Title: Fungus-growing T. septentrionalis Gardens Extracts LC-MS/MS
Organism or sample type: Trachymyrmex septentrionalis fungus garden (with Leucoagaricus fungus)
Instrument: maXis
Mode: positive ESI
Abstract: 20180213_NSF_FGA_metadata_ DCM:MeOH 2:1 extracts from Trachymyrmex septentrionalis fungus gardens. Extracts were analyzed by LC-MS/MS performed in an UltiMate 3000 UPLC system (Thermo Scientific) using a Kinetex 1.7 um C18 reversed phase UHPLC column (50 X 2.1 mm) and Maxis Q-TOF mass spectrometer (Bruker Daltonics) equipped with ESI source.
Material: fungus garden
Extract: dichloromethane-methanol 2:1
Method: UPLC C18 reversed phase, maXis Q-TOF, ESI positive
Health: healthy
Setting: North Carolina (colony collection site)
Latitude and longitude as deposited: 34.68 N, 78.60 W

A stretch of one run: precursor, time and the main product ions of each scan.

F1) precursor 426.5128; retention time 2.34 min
strong (>30%): 215.142
medium (5-30%): 109.993 111.964 115.042 140.088 158.066 177.964 198.088 216.148 219.150 227.124 295.036 296.046 345.069 350.921 386.226 395.100 397.145
weak (<5%): 303.079

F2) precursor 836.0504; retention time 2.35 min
strong (>30%): 215.028
medium (5-30%): 216.031 217.027
weak (<5%): 126.004 143.997 149.079 180.863 214.921 215.201 355.149 413.955 461.889 465.886 498.581 506.169 528.770 554.892 574.799 597.732 602.012 625.966 643.076 644.019 648.309 705.366 709.203 731.909 799.062 804.237

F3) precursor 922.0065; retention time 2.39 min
strong (>30%): 922.012
medium (5-30%): 194.834 244.123 262.009 273.062 278.900 280.029 301.092 354.854 395.752 407.098 417.826 423.066 475.207 622.038 639.027 661.797 680.984 697.987 713.957 721.012 726.931 772.662 775.235 917.687 919.390
weak (<5%): 758.677

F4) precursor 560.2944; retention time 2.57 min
strong (>30%): 203.104 217.118 231.099
medium (5-30%): 168.072 183.154 185.094 187.071 204.104 218.122 224.109 279.087 301.075 307.087 441.237
weak (<5%): 142.072 180.104 186.086 197.124 199.076 209.084 211.145 219.121 232.093 259.161 265.958 280.114 284.871 314.101 323.058 330.169 332.202 339.039 425.094 487.085 491.033 534.240

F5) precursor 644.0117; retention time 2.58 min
strong (>30%): 602.027 644.010
medium (5-30%): 155.085 213.123 226.132 229.119 237.115 245.084 254.974 262.020 272.040 282.149 297.115 303.069 328.141 336.102 342.853 365.137 384.158 393.974 403.171 435.992 437.971 443.206 446.986 453.994 454.766 511.197 523.071 538.004 542.006 552.044 582.023 600.343 603.039 639.965

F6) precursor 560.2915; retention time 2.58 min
strong (>30%): 203.107 217.118 231.107
medium (5-30%): 101.033 131.049 152.079 168.032 168.060 183.152 187.062 195.080 204.057 204.121 205.117 211.122 218.125 235.118 244.116 245.066 265.037 274.997 285.081 300.198 301.073 327.029 328.040 330.204 331.184 355.200 371.050 376.707 390.069 404.196 448.960 481.205 526.083

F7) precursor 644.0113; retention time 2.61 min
strong (>30%): 602.017 644.009
medium (5-30%): 168.086 183.109 188.009 213.084 227.932 269.084 280.975 288.026 311.941 312.197 343.950 361.125 362.137 364.134 396.976 434.143 449.091 459.083 466.183 486.735 537.997 540.294 541.992 543.596 573.190 582.024 601.915 602.082 603.021 619.971 622.016 637.981 640.000 640.988

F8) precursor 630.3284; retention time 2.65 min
strong (>30%): 147.076 244.130
medium (5-30%): 183.151 200.138 203.100 211.148 217.134 217.249 226.112 228.102 240.133 245.132 258.161 284.114 309.041 310.086 310.200 312.919 339.228 365.229 366.137 368.116 369.190 387.205 391.187 398.800 411.028 423.141 458.271 500.246 516.022 554.060 567.716 568.176 585.340 586.037

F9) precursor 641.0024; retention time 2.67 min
strong (>30%): 602.023
medium (5-30%): 194.057 212.102 217.796 226.119 232.119 244.137 245.141 284.016 310.138 327.163 328.167 328.997 330.214 413.212 414.291 451.130 467.344 472.967 484.214 505.762 517.799 520.007 555.408 564.024 575.257 578.716 582.007 586.770 601.882 602.086 602.899 603.018 619.979 626.302 628.230

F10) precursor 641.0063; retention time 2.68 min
strong (>30%): 602.025
medium (5-30%): 166.066 181.140 212.102 212.131 213.103 247.131 252.105 279.107 283.874 300.989 301.128 327.169 333.946 342.235 365.033 373.969 432.995 440.235 440.283 442.996 459.487 500.925 513.557 527.236 540.024 577.278 583.257 603.025 604.046 609.215 621.804 625.260 630.984 637.306 640.999

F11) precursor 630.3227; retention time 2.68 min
strong (>30%): 217.119 244.132 411.263
medium (5-30%): 169.136 170.136 171.114 181.117 183.150 197.131 198.134 199.141 211.144 213.148 233.119 245.136 292.199 294.180 298.181 310.085 310.208 312.199 313.193 318.165 367.222 369.192 383.267 388.205 391.200 393.256 394.248 412.259 510.281 529.301 627.364 628.366 630.323

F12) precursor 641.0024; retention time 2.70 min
strong (>30%): 602.026
medium (5-30%): 152.895 207.129 212.104 226.116 249.083 269.117 300.989 310.137 310.888 327.165 349.140 357.212 369.183 384.949 395.274 398.073 398.200 401.132 402.686 408.941 415.982 432.012 461.137 502.226 503.480 538.005 540.007 546.335 560.154 601.190 603.018 619.959 622.112 622.276 638.287
